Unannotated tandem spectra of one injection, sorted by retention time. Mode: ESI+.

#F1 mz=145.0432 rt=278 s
         M/Z    Abundance
     145.043          999
     136.066           36
     118.921           39
      98.987           69
      96.978           26
      94.939           23
      90.036           11
      88.955           12
      85.107           12
      84.960          273
      81.959           33
      76.997           37
      76.930           58
      71.929           17
      71.060          524
      58.939           14
      56.963           33
      56.940           36
      53.002           45

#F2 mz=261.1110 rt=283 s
         M/Z    Abundance
     261.112          999
     243.187           69
     243.104          149
     228.966           90
     224.910           65
     224.834          107
     217.100          112
     206.889          103
     199.899          135
     196.985          122
     192.903           69
     182.905           69
     181.912           80
     180.988           76
     178.879           63
     174.900          231
     164.986           71
     161.979          240
     136.930           62
     113.059          201
     101.008          121
      74.057           69

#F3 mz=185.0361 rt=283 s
         M/Z    Abundance
     167.841           86
     166.994          920
     166.956          210
     166.887          295
     153.980          220
     152.979          999
     138.964          303
     137.037          542
     136.984          975
     135.025          157
     134.894          150
     130.943          183
     125.111          393
     120.956          701
     117.923          294
     106.998           29
     106.975          215
     102.944          373
      92.961           73
      88.959           90
      74.931          356
      58.063          270

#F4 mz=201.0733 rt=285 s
         M/Z    Abundance
     201.074          533
     182.905           42
     168.955           82
     168.139           76
     164.960           27
     140.958          129
     138.121           41
     137.986          114
     136.930          999
     123.120           49
     122.967           64
     120.955           44
     118.923          268
     113.005           81
     100.076           36
      98.990           86
      84.960           88
      80.949           22
      76.924           72
      74.930          118
      74.094           25
      74.061          912

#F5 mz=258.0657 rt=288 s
         M/Z    Abundance
     258.064          373
     240.947           88
     240.052          183
     225.922           58
     222.877           99
     220.879          131
     207.965           64
     201.230           71
     200.059          999
     198.041           68
     196.895          179
     164.929          140
     156.034          183
     155.993          129
     150.869          180
     128.001          889
     114.052           73
     101.006          272
      97.099           83
      84.956          101
      81.960          117
      55.983          130

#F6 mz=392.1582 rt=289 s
         M/Z    Abundance
     392.161          372
     344.135          273
     342.852           70
     339.887          106
     338.919           93
     338.864          187
     337.899           76
     324.771          207
     286.851          103
     273.083          128
     273.036           88
     262.098          129
     258.065          999
     241.022           74
     217.940          120
     214.902           70
     200.060          140
     173.003           92
     138.067           93
     134.014          224
      98.062          156
      70.067          124

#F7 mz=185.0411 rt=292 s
         M/Z    Abundance
     166.992          144
     156.887          161
     152.977          652
     152.907          139
     148.950          136
     136.985          999
     136.932          109
     135.022          105
     125.058          172
     124.893           94
     123.010          180
     122.969          622
     121.003          257
     120.953          723
     120.925           91
     118.972          110
     107.085          159
     106.974          360
      88.954           92
      80.948          130
      60.984          199
      58.963           84

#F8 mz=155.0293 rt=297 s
         M/Z    Abundance
     155.029          527
     138.961           33
     137.054           57
     137.018           42
     136.974           41
     136.930          309
     127.032           21
     126.929           34
     124.966           30
     123.003          999
     122.930          358
      95.009           45
      90.980           87
      87.940           38
      84.959           25

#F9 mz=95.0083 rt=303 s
         M/Z    Abundance
      95.008          999
      92.990           77
      92.965          143
      78.028           18
      76.997          113
      75.004          119

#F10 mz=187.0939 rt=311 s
         M/Z    Abundance
     187.095          401
     168.946           57
     166.993           93
     166.947          100
     154.978          350
     140.963           87
     140.923          148
     138.979          163
     136.932          999
     132.902           77
     124.966          166
     122.952          176
     119.007           63
     118.919          404
     116.066          199
     110.097           92
      96.077           94
      88.072           62
      84.959          137
      83.049          224
      76.926          138
      68.981           90

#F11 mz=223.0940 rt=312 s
         M/Z    Abundance
     223.094          785
     204.910          188
     204.885          295
     190.876          307
     182.908          208
     172.967          306
     172.932          999
     169.036          202
     164.934          257
     161.091          302
     147.040          349
     144.957          161
     133.044          549
     133.027          639
     131.001          304
     125.022          820
     122.082          451
     121.090          118
     116.932          407
     112.993          338
      94.974          388
      84.956          272

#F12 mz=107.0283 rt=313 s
         M/Z    Abundance
      93.010           78
      89.019          156
      88.952          298
      79.008           24
      78.983          293
      77.015          199
      75.002          999
      74.932          964
      60.986           66
      59.008          807
      55.946          115

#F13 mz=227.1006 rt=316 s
         M/Z    Abundance
     212.131           83
     209.972          190
     198.927          108
     194.955          121
     194.926          243
     191.925          122
     180.893          193
     177.042          213
     176.951          221
     163.017           82
     162.934           80
     156.957          195
     148.957          135
     146.070          133
     134.942          207
     130.946          214
     126.053          360
     120.987          136
     114.130          116
     101.014          278
     100.991           69
      84.960          999

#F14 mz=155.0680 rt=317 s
         M/Z    Abundance
     155.068          987
     137.056           28
     137.028           36
     137.005           25
     136.981           46
     136.932          172
     127.039           22
     124.963           34
     124.007           41
     123.003          999
     122.929          359
     120.948           78
     116.988           25
     108.982           52
     104.964           32
     104.938           54
      95.007           75
      90.904          115
      84.961           26
      78.983           23

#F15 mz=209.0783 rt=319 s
         M/Z    Abundance
     181.897          361
     176.961           77
     173.795           58
     173.046          487
     172.932          999
     133.052          209
      69.001           26
      68.962          485

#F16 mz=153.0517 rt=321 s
         M/Z    Abundance
     139.008          191
     136.930          151
     135.019          338
     130.889          126
     123.130           28
     122.964          181
     121.007          619
     120.970          289
     120.952          304
     118.952           37
     118.922          443
     105.010          262
     104.959           56
     102.996          327
     102.942          100
      93.011          190
      90.902          109
      88.952          999
      84.959          155
      55.932          150

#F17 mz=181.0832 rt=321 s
         M/Z    Abundance
     181.084           51
     163.017           61
     162.921           29
     152.949           61
     150.964          206
     134.945          101
     132.998           20
     123.039          157
     121.007          182
     116.973          128
     116.949           31
     116.930          146
     107.059           45
     104.958           50
      93.014          104
      88.981          124
      84.959          999
      75.002           82
      74.931           21

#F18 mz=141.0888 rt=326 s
         M/Z    Abundance
     122.986           34
     122.946          684
     122.909          102
     109.031           23
     109.008           20
     108.977          682
     107.006          210
      95.010          238
      90.980          210
      82.960          223
      79.053           23
      79.013          999
      76.960           28
      76.926          732
      67.051          153

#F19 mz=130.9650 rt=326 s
         M/Z    Abundance
     130.966          275
     114.952           99
     102.995           60
     102.945           63
      98.985          163
      93.015           40
      86.970           20
      84.960          999

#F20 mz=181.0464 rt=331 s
         M/Z    Abundance
     174.879           37
     162.952           30
     150.961          127
     148.970           64
     145.003           56
     138.064           54
     136.069           25
     134.942           94
     133.007           82
     122.969           53
     121.006          133
     116.975           66
     116.930          185
     107.025           58
     106.971           66
     104.957           41
      93.013          203
      90.905           31
      88.951           59
      84.960          999
      72.985           26
      70.065           51

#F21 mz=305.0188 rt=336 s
         M/Z    Abundance
     287.128          967
     261.131          152
     250.898           76
     240.996           35
     240.927           79
     240.876           50
     219.884           71
     217.040           45
     215.022          106
     212.973           53
     204.907           51
     198.992          158
     197.011          999
     184.975           44
     169.017          439
     155.001          102
     153.021           77
     151.059           56
     150.969          408
     131.023           41
     124.991          115
      84.994          126

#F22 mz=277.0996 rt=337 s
         M/Z    Abundance
     259.110          236
     258.961          329
     233.071          999
     230.945          247
     226.905          546
     206.878          356
     203.003          353
     199.022          393
     197.015          398
     196.901          200
     189.042          875
     187.050          220
     180.946          331
     180.917          330
     174.869          188
     169.019          190
     168.932          207
     162.937          363
     157.015          217
     145.015          441
     124.991          197
     100.989          195

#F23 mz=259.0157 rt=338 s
         M/Z    Abundance
     222.913          232
     198.941          429
     197.012          506
     195.029          283
     194.933          362
     194.918          345
     181.016          284
     169.014          349
     162.907          218
     156.024          218
     155.065          269
     155.000          301
     152.983          599
     150.970          967
     150.871          322
     134.942          326
     122.974          438
     101.007          589
      84.996          999
      84.959          294
      80.948          333
      74.930          221

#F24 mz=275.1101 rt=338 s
         M/Z    Abundance
     275.110          999
     256.937           15
     242.913           31
     239.051           12
     238.912          149
     224.905           80
     224.883           33
     217.103          129
     215.046           19
     212.925           20
     211.910           40
     210.890           68
     207.005           32
     206.905           63
     171.045          114
     170.944           60
     168.998          160
     139.020           92
     134.995           76
     132.010           22
      90.978           28
      84.959           65

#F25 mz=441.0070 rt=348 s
         M/Z    Abundance
     427.163           60
     368.866           50
     363.820           67
     355.789           49
     348.896           36
     348.778           58
     347.130          198
     344.989           80
     322.753           68
     304.001           39
     295.123           87
     278.149           70
     265.888           54
     262.984          999
     244.168           44
     242.164          186
     240.893          102
     216.978           89
     188.980           73
     175.023          228
     173.951          170
      88.022          820

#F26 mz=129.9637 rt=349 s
         M/Z    Abundance
     129.964          999
     116.025            7
     115.991          124
     113.078           27
     100.932           53
      98.984           11
      88.952           11
      88.039           66
      84.961           59
      76.110           21
      69.938           75

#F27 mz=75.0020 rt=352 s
         M/Z    Abundance
      75.002          999
      65.977          207

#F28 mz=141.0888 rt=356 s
         M/Z    Abundance
     108.980           30
     106.948           77
      97.082          399
      96.944          219
      96.927          466
      95.008           68
      94.063          410
      91.006           22
      90.980          428
      79.042           39
      79.012          999
      76.972           30
      76.951           71
      76.930          693
      67.055          282

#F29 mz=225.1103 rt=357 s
         M/Z    Abundance
     225.110          999
     210.025           98
     209.930           25
     207.049           18
     207.010           48
     206.996           37
     206.941           53
     206.905           36
     202.123           15
     197.164           18
     193.014            8
     192.984           80
     192.962           53
     192.938           61
     188.933           67
     186.899           35
     183.902           58
     165.051           16
     163.014           10
     150.922           15
     141.832           21
     137.098           73

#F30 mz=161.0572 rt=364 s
         M/Z    Abundance
     142.980          151
     136.929          100
     134.944          135
     132.986           69
     131.007          208
     130.887           67
     129.029          181
     120.085          123
     116.931          204
     104.992          223
     103.014          197
     102.927          176
     100.933          112
      98.984          213
      96.990          102
      96.895          143
      85.012          261
      84.960          249
      83.005          109
      74.931          160
      72.080          170
      68.981          999

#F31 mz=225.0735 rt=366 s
         M/Z    Abundance
     225.073          999
     209.034          280
     207.099          300
     206.908          198
     192.930          171
     188.933          247
     179.064          255
     178.904          392
     176.089          375
     175.921          522
     174.928          164
     159.003          242
     158.904          158
     156.957          204
     150.922          308
     148.952          279
     147.011          224
     131.006          391
     116.967          366
     111.002          247
      90.977          237
      84.960          622

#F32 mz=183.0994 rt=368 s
         M/Z    Abundance
     183.099           72
     164.960           57
     164.924           87
     151.038          174
     147.042          211
     146.960           59
     138.937           64
     138.092          100
     136.974           73
     136.930          999
     134.965          136
     133.025          647
     120.933          103
     119.011           72
     118.921          190
     115.975           63
     108.960           85
     103.016           58
     100.995           56
      97.064          113
      88.999           97
      84.960          336

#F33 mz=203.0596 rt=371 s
         M/Z    Abundance
     184.989           48
     184.961           38
     184.926           26
     170.990          383
     170.936           53
     166.995          397
     159.910           42
     152.979          999
     142.886           28
     138.966          248
     138.926           28
     136.984          124
     134.945           28
     128.986           71
     122.969          334
     120.914           22
     109.946           54
     100.992           61
      84.961          206
      74.933           63
      57.070           30
      56.964           36

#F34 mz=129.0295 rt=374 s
         M/Z    Abundance
     129.030          999
     119.990           17
     117.044           43
     112.959           39
     110.964           60
     101.058           94
     100.993           51
     100.932          396
      97.003          131
      96.978           19
      92.946           14
      84.958           63
      82.938           49
      74.952           31
      73.025           50
      59.046           16
      56.942           27

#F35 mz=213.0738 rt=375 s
         M/Z    Abundance
     194.931          160
     194.904           94
     182.938          478
     180.969          161
     177.029          682
     170.028          123
     168.879          392
     167.007          156
     163.065           25
     163.014          999
     162.939          100
     158.980           97
     154.970          109
     148.998          262
     134.941          623
     133.909           94
     133.002           67
      84.961          665
      83.049           36

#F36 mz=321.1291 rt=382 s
         M/Z    Abundance
     321.130          999
     303.141          472
     284.872          127
     277.099          717
     270.911          277
     268.919           92
     267.988          135
     261.159          102
     259.883           97
     259.080          135
     252.908          136
     242.865          110
     233.070          549
     224.906          182
     220.882           98
     198.014          117
     197.976          159
     189.043          357
     145.017          354
     141.015           96
     139.046          123
      80.945          144

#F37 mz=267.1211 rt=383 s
         M/Z    Abundance
     267.124          903
     249.107          275
     248.951          173
     248.910          163
     248.877          278
     221.117          185
     217.133          212
     217.045          144
     216.997          122
     216.940          999
     212.947          256
     209.076          362
     208.949          121
     198.931          242
     197.043          134
     189.895          436
     179.102          448
     176.889          132
     164.983          121
     123.039          259
     111.010          195
      97.991          345

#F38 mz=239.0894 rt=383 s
         M/Z    Abundance
     220.961          125
     210.967           45
     206.824           74
     197.987           36
     189.005          142
     188.944          265
     188.905          507
     188.822           58
     180.988          220
     179.066          999
     179.016          136
     176.949          203
     171.055           32
     160.947          139
     160.935          365
     160.076           86
     143.043          368
     140.923          171
     121.024          368
      92.974          211
      84.958          612
      58.063          419

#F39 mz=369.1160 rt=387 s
         M/Z    Abundance
     345.093          780
     336.831          780
     332.905          403
     318.879          999
     317.914          484
     309.134          549
     304.969          497
     301.893          379
     300.896          385
     300.843          597
     284.853          791
     272.856          681
     256.883          479
     242.888          598
     230.928          459
     225.110          865
     217.069          762
     193.087          667
     189.133          438
     159.116          793
     140.069          386
      58.066          666

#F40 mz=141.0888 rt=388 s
         M/Z    Abundance
     109.119           58
     109.031          125
      98.096          143
      95.007          472
      79.013          932
      76.929          999
      59.006          375

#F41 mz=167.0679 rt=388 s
         M/Z    Abundance
     167.071          137
     164.959           99
     154.996          198
     149.073          181
     149.023          158
     148.956           92
     137.036          124
     136.986           96
     134.942          193
     120.955          233
     109.065          165
     108.996          144
     106.972          301
     103.006           75
     102.930          238
      97.063          140
      88.964          212
      88.952          378
      84.961          999
      72.985          128
      58.941           70
      56.942          110

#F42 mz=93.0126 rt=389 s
         M/Z    Abundance
      93.013          999
      90.996           35
      84.958           38
      75.002          299
      68.981           12
      66.052           12
      62.989           38
      60.984           78
      60.952           67

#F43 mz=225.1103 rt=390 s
         M/Z    Abundance
     225.107          518
     206.904           39
     204.904           36
     192.977          236
     192.938          445
     189.037           93
     188.969           81
     178.946          105
     178.914           98
     176.958          286
     163.958          116
     160.966           54
     159.879           77
     156.952           93
     151.049           33
     145.976           71
     132.901           36
     112.963          156
      92.861           26
      84.960          999
      76.928          129
      74.931           83

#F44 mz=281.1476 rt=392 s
         M/Z    Abundance
     281.147          975
     264.092           80
     248.924          152
     244.919           91
     235.140          161
     234.868           97
     230.957          999
     218.905           81
     218.865          101
     216.941          452
     212.947          616
     202.949           95
     198.931          893
     193.085           82
     187.938           82
     184.909          130
     182.938          116
     171.918          179
     124.925          154
      97.991           85
      90.979          113
      87.042          117

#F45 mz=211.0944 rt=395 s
         M/Z    Abundance
     192.992          259
     190.946          462
     189.898          297
     185.018          237
     180.871          359
     178.979          175
     178.954          415
     175.905          178
     175.037          623
     174.953          227
     172.932          565
     162.981          673
     161.931          255
     161.024          344
     152.046          313
     148.965          576
     148.003          522
     146.952          168
     136.930          362
     131.006          269
      84.961          999
      80.945          203

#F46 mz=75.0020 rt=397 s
         M/Z    Abundance
      75.001          999
      65.982          152
      57.032           46

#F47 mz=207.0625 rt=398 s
         M/Z    Abundance
     194.994          619
     189.139          535
     188.926          388
     179.031          474
     175.026          398
     174.977          826
     173.981          371
     162.912          504
     162.061          352
     158.987          146
     156.969          999
     141.034          714
     138.971          217
     128.956          522
     127.945          147
     120.052          635
     119.008          373
     114.987          424
     100.989          435
      97.067          458
      84.958          648
      56.963          365

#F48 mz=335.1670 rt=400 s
         M/Z    Abundance
     335.167          337
     303.914           53
     303.142          999
     288.035           48
     284.960           79
     284.911           41
     282.159           42
     280.995           57
     273.092           50
     267.000           70
     259.077           97
     254.151          112
     247.873           54
     246.821           79
     239.057           43
     228.912           65
     226.892           48
     204.904           51
     200.039           40
     146.095           40
     129.108           79
      97.990           56

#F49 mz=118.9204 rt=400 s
         M/Z    Abundance
     118.921          321
     104.988           40
     101.045           32
     101.009          999
      90.989           43
      90.978           64
      90.903           76
      88.998           51
      86.958          208
      84.960           92
      68.983           77
      62.981           64
      62.945           35
      60.988           23

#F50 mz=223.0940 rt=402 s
         M/Z    Abundance
     223.094          206
     206.085          178
     205.082          157
     205.024          185
     190.973          186
     190.948          250
     186.971          519
     180.909          269
     174.899          405
     172.992          210
     172.962          282
     172.934          351
     158.993          211
     158.955          303
     155.001          315
     153.939          270
     147.012          684
     146.958          165
     128.941          203
     127.002          190
      88.078          212
      84.960          999

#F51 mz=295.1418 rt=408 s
         M/Z    Abundance
     277.101           43
     244.970           75
     244.945           63
     234.901           75
     233.118           43
     230.961           46
     230.933           51
     226.960           62
     192.938           75
     190.115           47
     186.903           49
     185.871          115
     166.089           60
     164.987           67
     164.970           46
     162.040          999
     120.079          266
      91.054           57
      89.057           50
      88.021          251
      84.957           78
      84.042          116

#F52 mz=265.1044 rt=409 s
         M/Z    Abundance
     265.105          999
     229.962          155
     228.821          164
     214.939          264
     214.911          524
     206.893          148
     200.932          233
     200.885          172
     198.948          153
     196.857          252
     186.966          235
     185.889          195
     177.900          239
     167.016          144
     160.900          169
     144.993          136
     140.914          147
     119.008          167
     117.932          346
      98.978          250
      84.959          189
      74.929          367

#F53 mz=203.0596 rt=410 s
         M/Z    Abundance
     185.005           40
     184.874           43
     170.992          144
     166.995          230
     152.979          999
     139.973           31
     139.013           29
     138.965          130
     138.935           38
     136.982          132
     134.942           23
     122.969          157
     120.953           48
     116.984           26
     116.931           25
     115.002           39
     104.958           32
      86.036           50
      84.959          128
      74.932           28
      57.072           51
      56.967           48

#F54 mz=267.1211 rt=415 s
         M/Z    Abundance
     267.120          999
     251.085          251
     248.893          255
     235.050          158
     234.953          153
     231.024          212
     230.913          131
     223.096          260
     221.169          298
     216.976          404
     216.944          729
     209.079          442
     207.906          350
     206.879          138
     198.847          320
     170.932          157
     161.096          282
     154.120          162
     136.931          331
     133.981          354
      84.078          204
      80.946          307

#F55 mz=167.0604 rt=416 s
         M/Z    Abundance
     149.022          688
     148.998          108
     148.947          151
     136.984          166
     135.017           64
     121.025           59
     120.954          294
     118.974           79
     108.945          112
     106.988          109
     106.974          202
     105.009           85
     104.950          353
     103.012           72
     102.932           83
     100.947          137
      93.070           96
      93.033           64
      93.012           69
      88.953          748
      84.960          999
      58.943           96

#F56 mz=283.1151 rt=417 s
         M/Z    Abundance
     283.114          999
     265.846           30
     265.145           11
     264.967           40
     264.934           13
     264.890           23
     251.990            7
     251.920           96
     251.881           74
     250.975           60
     250.915          121
     250.876           43
     247.863           13
     246.928           29
     232.891            8
     232.826           28
     223.091           45
     209.074           32
     206.205           13
     185.078           23
     171.139           16

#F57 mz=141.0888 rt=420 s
         M/Z    Abundance
     131.922          282
     125.972          271
     122.990           42
     122.948          761
     122.909           37
     116.927           98
     108.976          383
     106.958          168
      98.055           97
      91.029           92
      90.980           22
      80.947          314
      79.013          999
      76.998          340
      76.926          203
      75.001          572
      55.056          105

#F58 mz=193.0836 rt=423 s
         M/Z    Abundance
     172.813           69
     148.109          483
     147.012          297
     131.006          999
     128.965          516
     118.012          108
     113.002          414
     104.992          734
      84.960          336

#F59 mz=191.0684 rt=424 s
         M/Z    Abundance
     191.068          999
     173.000           16
     172.976          117
     172.947           50
     172.929           31
     165.920           20
     162.891           15
     159.028           24
     158.967           31
     158.922           42
     156.927           12
     156.131            8
     144.989           44
     134.968           56
     128.966           35
     124.967           37

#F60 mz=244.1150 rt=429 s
         M/Z    Abundance
     244.116          999
     238.254          120
     226.958           92
     226.885           29
     225.976           22
     219.940            6
     212.009           35
     207.945           36
     199.886           36
     195.999           14
     190.925           32
     180.946           43
     180.880           14
     179.956            6

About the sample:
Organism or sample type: Mus musculus
Mass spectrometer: 6545 Q-TOF LC/MS
Study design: Bronchoalveolar lavage fluid from mice with or without induced acute respiratory distress syndrome (ARDS) was profiled by untargeted metabolomics. ARDS mice were treated with engineered extracellular vesicles carrying IL10 or IL4, compared with LPS-only and sham groups and healthy controls.
Preparation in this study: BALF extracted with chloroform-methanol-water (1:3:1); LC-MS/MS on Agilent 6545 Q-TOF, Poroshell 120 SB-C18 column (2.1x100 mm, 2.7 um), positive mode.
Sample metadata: material: bronchoalveolar lavage fluid; extract: chloroform-methanol-water (1:3:1); latitude and longitude as deposited: 40.00 N, 83.02 W; treatment: sham (no EV treatment); health: ARDS model
Dataset: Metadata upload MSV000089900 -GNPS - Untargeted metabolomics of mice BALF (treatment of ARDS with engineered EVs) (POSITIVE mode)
